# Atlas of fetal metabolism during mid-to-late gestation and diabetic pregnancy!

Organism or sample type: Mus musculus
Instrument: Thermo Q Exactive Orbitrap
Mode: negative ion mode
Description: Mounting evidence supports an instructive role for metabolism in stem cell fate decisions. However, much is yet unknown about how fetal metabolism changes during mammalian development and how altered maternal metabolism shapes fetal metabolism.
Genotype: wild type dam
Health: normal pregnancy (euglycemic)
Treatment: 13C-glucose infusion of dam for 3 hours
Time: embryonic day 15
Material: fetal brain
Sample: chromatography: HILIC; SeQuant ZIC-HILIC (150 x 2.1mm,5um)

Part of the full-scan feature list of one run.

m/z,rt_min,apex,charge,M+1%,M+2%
197.153,1.63,1.2e5,-,-,-
255.205,1.63,1.1e5,-,-,-
293.175,1.63,1.1e5,-,-,-
356.278,1.63,9.7e4,-,-,-
323.268,1.63,9.1e4,-,-,-
255.270,1.63,8.8e4,-,-,-
182.990,1.63,8.6e4,-,-,-
227.224,1.63,8.3e4,-,-,-
401.324,1.63,7.7e4,-,-,-
412.186,1.63,7.5e4,-,-,-
528.306,1.63,7.1e4,-,-,-
431.335,1.63,6.6e4,-,-,-
85.170,1.63,6.6e4,-,-,-
267.231,1.63,6.2e4,-,-,-
309.171,1.63,5.7e4,-,-,-
671.456,1.63,5.6e4,-,-,-
169.121,1.68,2.2e5,-,-,-
280.237,1.68,2.2e5,-,-,-
198.184,1.68,2.2e5,-,-,-
211.132,1.68,2.0e5,-,-,-
599.316,1.68,1.6e5,1,41,-
253.143,1.68,1.4e5,-,-,-
278.200,1.68,1.3e5,-,-,-
269.138,1.68,1.2e5,-,-,-
524.295,1.68,1.2e5,-,-,-
213.148,1.68,1.1e5,-,-,-
358.240,1.68,8.2e4,-,-,-
307.274,1.68,7.9e4,-,-,-
619.285,1.68,6.7e4,-,-,-
436.280,1.73,2.0e5,-,-,-
720.892,1.73,1.5e5,2,88,-
401.158,1.73,1.4e5,-,-,-
326.232,1.73,1.3e5,-,-,-
270.115,1.73,1.3e5,-,-,-
280.384,1.73,1.2e5,-,-,-
604.322,1.73,1.0e5,-,-,-
763.555,1.73,9.0e4,-,-,-
464.311,1.73,8.6e4,-,-,-
210.148,1.73,7.0e4,-,-,-
806.586,1.73,6.2e4,-,-,-
199.132,1.73,6.1e4,-,-,-
482.251,1.73,5.6e4,-,-,-
254.204,1.73,5.5e4,-,-,-
760.483,1.73,5.0e4,-,-,-
450.259,1.73,4.0e4,-,-,-
141.090,1.78,2.1e5,-,-,-
478.290,1.78,1.7e5,-,-,-
409.233,1.78,1.4e5,-,-,-
185.116,1.78,1.2e5,-,-,-
280.301,1.78,1.1e5,-,-,-
580.321,1.78,9.5e4,-,-,-
184.132,1.78,6.9e4,-,-,-
196.132,1.78,5.6e4,-,-,-
201.123,1.78,4.6e4,-,-,-
465.141,1.83,2.1e5,-,-,-
343.189,1.83,2.0e5,-,-,-
148.951,1.83,2.0e5,-,-,-
171.101,1.83,1.9e5,-,-,-
242.174,1.83,1.5e5,-,-,-
528.290,1.83,1.5e5,-,-,-
280.196,1.83,1.5e5,-,-,-
554.305,1.83,1.4e5,-,-,-
243.158,1.83,1.2e5,-,-,-
143.069,1.83,9.2e4,-,-,-
257.138,1.83,7.4e4,-,-,-
345.205,1.87,1.3e5,-,-,-
431.132,1.87,1.0e5,-,-,-
145.121,1.87,9.7e4,-,-,-
415.137,1.87,8.4e4,-,-,-
187.132,1.87,7.8e4,-,-,-
213.111,1.87,7.1e4,-,-,-
99.043,1.87,4.4e4,-,-,-
188.037,1.92,1.8e5,-,-,-
227.175,1.92,1.5e5,-,-,-
173.116,1.92,1.3e5,-,-,-
127.074,1.92,1.3e5,-,-,-
145.085,1.92,9.2e4,-,-,-
164.976,1.92,7.7e4,-,-,-
916.465,1.92,5.6e4,-,-,-
721.897,1.92,5.5e4,-,-,-
241.106,1.92,5.4e4,-,-,-
156.101,1.92,5.1e4,-,-,-
136.038,1.92,5.0e4,-,-,-
227.091,1.92,4.6e4,-,-,-
259.153,1.92,4.0e4,-,-,-
903.457,1.97,2.2e5,2,88,-
159.064,1.97,2.0e5,-,-,-
172.132,1.97,1.8e5,-,-,-
917.472,1.97,1.7e5,2,81,-
201.111,1.97,1.6e5,-,-,-
187.096,1.97,1.4e5,-,-,-
189.111,1.97,1.2e5,-,-,-
200.127,1.97,1.2e5,-,-,-
169.085,1.97,1.1e5,-,-,-
278.105,1.97,1.0e5,-,-,-
185.080,1.97,9.5e4,-,-,-
173.080,1.97,7.9e4,-,-,-
243.122,1.97,7.4e4,-,-,-
184.096,1.97,7.1e4,-,-,-
211.096,1.97,6.9e4,-,-,-
152.070,1.97,6.8e4,-,-,-
233.101,1.97,6.8e4,-,-,-
182.953,1.97,6.4e4,-,-,-
215.091,1.97,6.1e4,-,-,-
363.216,1.97,6.0e4,-,-,-
229.106,1.97,5.6e4,-,-,-
155.069,1.97,5.5e4,-,-,-
245.138,1.97,5.0e4,-,-,-
201.075,1.97,4.9e4,-,-,-
192.065,2.02,1.8e5,-,-,-
165.054,2.02,1.6e5,1,13,-
145.049,2.02,1.2e5,-,-,-
273.090,2.02,9.2e4,-,-,-
113.022,2.02,6.9e4,-,-,-
299.112,2.02,6.7e4,-,-,-
226.107,2.02,6.4e4,-,-,-
158.080,2.08,1.4e5,-,-,-
140.070,2.08,9.4e4,-,-,-
157.049,2.08,6.8e4,-,-,-
156.065,2.08,5.2e4,-,-,-
102.062,2.08,3.6e4,-,-,-
172.989,2.13,1.9e5,-,-,-
237.090,2.13,1.3e5,-,-,-
310.128,2.13,4.1e4,-,-,-
244.117,2.13,3.9e4,-,-,-
126.000,2.13,3.4e4,-,-,-
904.547,2.13,2.7e4,-,-,-
91.020,2.18,1.8e5,-,-,-
179.010,2.18,1.7e5,-,-,-
178.049,2.18,1.1e5,-,-,-
242.005,2.18,4.7e4,-,-,-
231.133,2.18,3.7e4,-,-,-
876.516,2.18,2.5e4,-,-,-
103.075,2.18,2.0e4,-,-,-
149.026,2.23,8.3e4,-,-,-
121.011,2.23,7.6e4,-,-,-
200.037,2.23,4.0e4,-,-,-
206.020,2.23,3.4e4,-,-,-
206.138,2.23,1.9e4,-,-,-
125.059,2.23,1.8e4,-,-,-
224.091,2.23,1.4e4,-,-,-
199.132,2.23,1.3e4,-,-,-
296.080,2.28,1.4e5,-,-,-
232.117,2.28,8.6e4,-,-,-
121.019,2.28,7.2e4,-,-,-
121.062,2.28,4.6e4,-,-,-
121.045,2.28,3.6e4,-,-,-
93.033,2.28,3.6e4,-,-,-
275.102,2.28,3.0e4,-,-,-
182.947,2.28,2.6e4,-,-,-
188.033,2.28,2.3e4,-,-,-
77.038,2.33,4.6e4,-,-,-
106.039,2.33,2.3e4,-,-,-
154.035,2.33,1.6e4,-,-,-
121.013,2.39,1.9e5,-,-,-
121.043,2.39,1.5e5,-,-,-
121.023,2.39,1.4e5,-,-,-
121.024,2.39,1.2e5,-,-,-
182.971,2.39,6.7e4,-,-,-
121.017,2.39,4.4e4,-,-,-
280.213,2.39,4.2e4,-,-,-
127.049,2.39,3.7e4,-,-,-
121.009,2.39,3.4e4,-,-,-
188.984,2.44,1.7e5,-,-,-
146.026,2.44,1.2e5,-,-,-
120.992,2.44,3.8e4,-,-,-
166.064,2.44,2.0e4,-,-,-
297.084,2.44,1.8e4,-,-,-
80.010,2.44,1.7e4,-,-,-
192.101,2.44,1.5e4,-,-,-
88.002,2.44,1.4e4,-,-,-
241.081,2.50,2.1e5,1,16,-
121.041,2.50,1.5e5,-,-,-
277.058,2.50,6.8e4,-,-,-
130.929,2.50,5.8e4,-,-,-
123.900,2.50,5.8e4,-,-,-
411.186,2.50,5.2e4,1,25,-
114.934,2.50,3.8e4,-,-,-
174.021,2.50,2.9e4,-,-,-
166.045,2.50,2.4e4,-,-,-
276.053,2.50,2.4e4,-,-,-
116.932,2.50,2.1e4,-,-,-
154.997,2.50,2.1e4,-,-,-
183.064,2.50,2.0e4,-,-,-
242.981,2.50,1.8e4,-,-,-
279.055,2.50,1.7e4,-,-,-
134.863,2.50,1.7e4,-,-,-
121.038,2.55,1.8e5,-,-,-
121.013,2.55,1.3e5,-,-,-
257.076,2.55,5.4e4,-,-,-
132.866,2.55,3.5e4,-,-,-
132.927,2.55,2.6e4,-,-,-
166.021,2.55,1.9e4,-,-,-
479.211,2.55,1.8e4,-,-,-
112.997,2.55,1.4e4,-,-,-
182.934,2.60,9.3e4,-,-,-
304.077,2.60,6.5e4,-,-,-
217.106,2.60,4.4e4,-,-,-
699.334,2.60,3.6e4,-,-,-
105.934,2.60,3.6e4,-,-,-
166.029,2.60,3.1e4,-,-,-
184.931,2.60,2.9e4,-,-,-
184.951,2.60,2.5e4,-,-,-
709.013,2.60,2.4e4,-,-,-
161.080,2.60,1.6e4,-,-,-
127.013,2.60,1.4e4,-,-,-
107.932,2.60,1.4e4,-,-,-
278.113,2.60,1.2e4,-,-,-
194.011,2.65,1.6e5,-,-,-
126.037,2.65,5.8e4,-,-,-
210.006,2.65,5.0e4,-,-,-
277.118,2.65,1.3e4,-,-,-
144.010,2.71,7.9e4,-,-,-
144.065,2.71,5.5e4,-,-,-
184.966,2.71,5.2e4,-,-,-
187.107,2.71,2.9e4,-,-,-
272.017,2.71,2.5e4,-,-,-
228.930,2.71,1.6e4,-,-,-
197.021,2.71,1.3e4,-,-,-
128.070,2.71,1.3e4,-,-,-
116.927,2.76,1.7e5,-,-,-
206.045,2.76,1.4e5,-,-,-
250.035,2.76,1.1e5,-,-,-
122.966,2.76,6.8e4,-,-,-
100.021,2.76,6.6e4,-,-,-
194.904,2.76,5.9e4,-,-,-
377.140,2.76,5.4e4,-,-,-
253.084,2.76,3.8e4,-,-,-
191.080,2.76,2.9e4,-,-,-
199.016,2.76,2.8e4,-,-,-
182.944,2.76,2.7e4,-,-,-
126.054,2.76,2.7e4,-,-,-
209.089,2.76,1.7e4,-,-,-
154.945,2.76,1.6e4,-,-,-
258.144,2.76,1.6e4,-,-,-
138.939,2.76,1.6e4,-,-,-
206.948,2.76,1.5e4,-,-,-
88.047,2.76,1.3e4,-,-,-
140.964,2.76,1.2e4,-,-,-
177.021,2.81,1.7e5,-,-,-
113.034,2.81,1.1e5,-,-,-
182.955,2.81,7.5e4,-,-,-
182.954,2.81,7.0e4,-,-,-
116.958,2.81,4.4e4,-,-,-
138.054,2.81,4.3e4,-,-,-
290.027,2.81,3.7e4,-,-,-
188.937,2.81,3.6e4,-,-,-
312.009,2.81,3.1e4,-,-,-
355.095,2.81,2.7e4,-,-,-
140.976,2.81,2.6e4,-,-,-
188.001,2.81,2.5e4,-,-,-
151.005,2.81,2.3e4,-,-,-
343.061,2.81,1.9e4,-,-,-
204.911,2.81,1.8e4,-,-,-
421.166,2.81,1.8e4,-,-,-
195.042,2.81,1.5e4,-,-,-
158.026,2.81,1.5e4,-,-,-
138.986,2.81,1.5e4,-,-,-
125.022,2.81,1.4e4,-,-,-
255.046,2.81,1.4e4,-,-,-
266.009,2.81,1.4e4,-,-,-
192.032,2.87,8.9e4,-,-,-
217.117,2.87,5.8e4,-,-,-
215.045,2.87,2.7e4,-,-,-
184.952,2.87,2.3e4,-,-,-
182.930,2.87,2.2e4,-,-,-
314.134,2.87,1.9e4,-,-,-
175.059,2.87,1.5e4,-,-,-
253.079,2.87,1.5e4,-,-,-
103.013,2.87,1.1e4,-,-,-
217.002,2.92,5.9e4,-,-,-
218.999,2.92,2.4e4,-,-,-
167.044,2.92,1.6e4,-,-,-
326.185,2.92,1.4e4,-,-,-
106.039,2.92,1.4e4,-,-,-
230.138,2.92,1.3e4,-,-,-
158.044,2.97,4.5e4,-,-,-
133.990,2.97,4.4e4,-,-,-
460.191,2.97,3.8e4,-,-,-
290.061,2.97,3.4e4,-,-,-
397.170,2.97,2.8e4,-,-,-
284.087,2.97,2.3e4,-,-,-
197.961,2.97,2.2e4,-,-,-
114.956,2.97,1.6e4,-,-,-
119.069,2.97,1.5e4,-,-,-
231.076,2.97,1.1e4,-,-,-
156.010,2.97,1.1e4,-,-,-
227.065,3.02,1.3e5,1,13,-
252.086,3.02,6.1e4,-,-,-
243.133,3.02,4.3e4,-,-,-
215.102,3.02,3.2e4,-,-,-
114.054,3.02,2.9e4,-,-,-
152.044,3.02,2.4e4,-,-,-
136.997,3.02,1.7e4,-,-,-
160.096,3.02,1.5e4,-,-,-
160.947,3.02,1.4e4,-,-,-
255.096,3.02,1.2e4,-,-,-
74.023,3.02,1.0e4,-,-,-
446.175,3.08,1.9e5,1,21,-
218.065,3.08,9.5e4,-,-,-
309.110,3.08,5.8e4,-,-,-
184.966,3.08,4.9e4,-,-,-
149.045,3.08,3.9e4,-,-,-
281.087,3.08,3.7e4,-,-,-
111.007,3.08,3.3e4,-,-,-
263.042,3.08,2.8e4,-,-,-
218.145,3.08,2.4e4,-,-,-
182.996,3.08,2.3e4,-,-,-
325.105,3.08,1.8e4,-,-,-
186.148,3.08,1.5e4,-,-,-
136.989,3.08,1.5e4,-,-,-
262.143,3.08,1.4e4,-,-,-
94.969,3.08,1.2e4,-,-,-
141.054,3.08,1.0e4,-,-,-
163.070,3.13,1.1e5,-,-,-
255.087,3.13,4.3e4,-,-,-
256.076,3.13,2.8e4,-,-,-
244.098,3.13,1.9e4,-,-,-
157.060,3.13,1.7e4,-,-,-
249.048,3.13,1.2e4,-,-,-
254.078,3.18,7.5e4,-,-,-
146.080,3.18,6.9e4,-,-,-
445.197,3.18,4.9e4,-,-,-
381.131,3.18,3.8e4,-,-,-
310.114,3.18,3.4e4,-,-,-
321.078,3.18,2.9e4,-,-,-
182.974,3.18,2.6e4,-,-,-
182.044,3.18,2.4e4,-,-,-
182.896,3.18,2.3e4,-,-,-
218.119,3.18,1.9e4,-,-,-
186.075,3.18,1.8e4,-,-,-
103.049,3.18,1.7e4,-,-,-
292.138,3.18,1.1e4,-,-,-
163.016,3.23,9.6e4,-,-,-
182.970,3.23,6.3e4,-,-,-
456.232,3.23,6.0e4,1,29,-
215.066,3.23,3.0e4,-,-,-
222.075,3.23,2.7e4,-,-,-
179.033,3.23,2.0e4,-,-,-
423.141,3.23,1.8e4,-,-,-
71.048,3.23,1.8e4,-,-,-
136.005,3.23,1.6e4,-,-,-
476.185,3.23,1.5e4,-,-,-
436.111,3.23,1.4e4,-,-,-
382.180,3.23,1.2e4,-,-,-
223.026,3.23,1.1e4,-,-,-
132.010,3.29,1.9e5,-,-,-
392.066,3.29,1.2e5,1,14,-
322.075,3.29,1.1e5,1,12,-
218.093,3.29,9.4e4,-,-,-
218.091,3.29,9.0e4,-,-,-
262.065,3.29,7.6e4,-,-,-
459.193,3.29,6.1e4,-,-,-
219.099,3.29,3.7e4,-,-,-
218.087,3.29,3.4e4,-,-,-
162.066,3.29,3.1e4,-,-,-
218.084,3.29,2.4e4,-,-,-
218.056,3.29,1.8e4,-,-,-
261.148,3.29,1.7e4,-,-,-
481.174,3.29,1.6e4,-,-,-
346.047,3.29,1.6e4,-,-,-
278.039,3.29,1.3e4,-,-,-
473.152,3.29,1.1e4,-,-,-
212.000,3.34,1.1e5,-,-,-
400.051,3.34,6.4e4,1,17,-
256.057,3.34,3.5e4,-,-,-
90.017,3.34,3.3e4,-,-,-
151.010,3.34,3.1e4,-,-,-
266.088,3.34,2.9e4,-,-,-
218.123,3.34,2.8e4,-,-,-
322.105,3.34,2.0e4,-,-,-
114.018,3.34,1.7e4,-,-,-
160.005,3.34,1.3e4,-,-,-
200.001,3.34,1.3e4,-,-,-
185.055,3.34,1.0e4,-,-,-
139.013,3.34,9.6e3,-,-,-
429.188,3.39,1.3e5,1,19,-
115.002,3.39,8.0e4,-,-,-
451.170,3.39,5.0e4,-,-,-
188.054,3.39,4.8e4,-,-,-
111.007,3.39,4.3e4,-,-,-
218.079,3.39,2.7e4,-,-,-
111.031,3.39,2.6e4,-,-,-
182.944,3.39,2.3e4,-,-,-
220.934,3.39,2.2e4,-,-,-
298.911,3.39,2.0e4,-,-,-
344.144,3.39,1.9e4,-,-,-
485.197,3.39,1.8e4,-,-,-
133.059,3.39,1.5e4,-,-,-
444.200,3.39,1.5e4,-,-,-
195.031,3.39,1.3e4,-,-,-
94.991,3.39,1.3e4,-,-,-
422.034,3.39,1.3e4,-,-,-
172.140,3.39,1.2e4,-,-,-
640.275,3.39,1.2e4,-,-,-
144.028,3.44,7.6e4,-,-,-
180.039,3.44,6.1e4,-,-,-
218.116,3.44,3.4e4,-,-,-
392.117,3.44,2.5e4,-,-,-
363.138,3.44,2.3e4,-,-,-
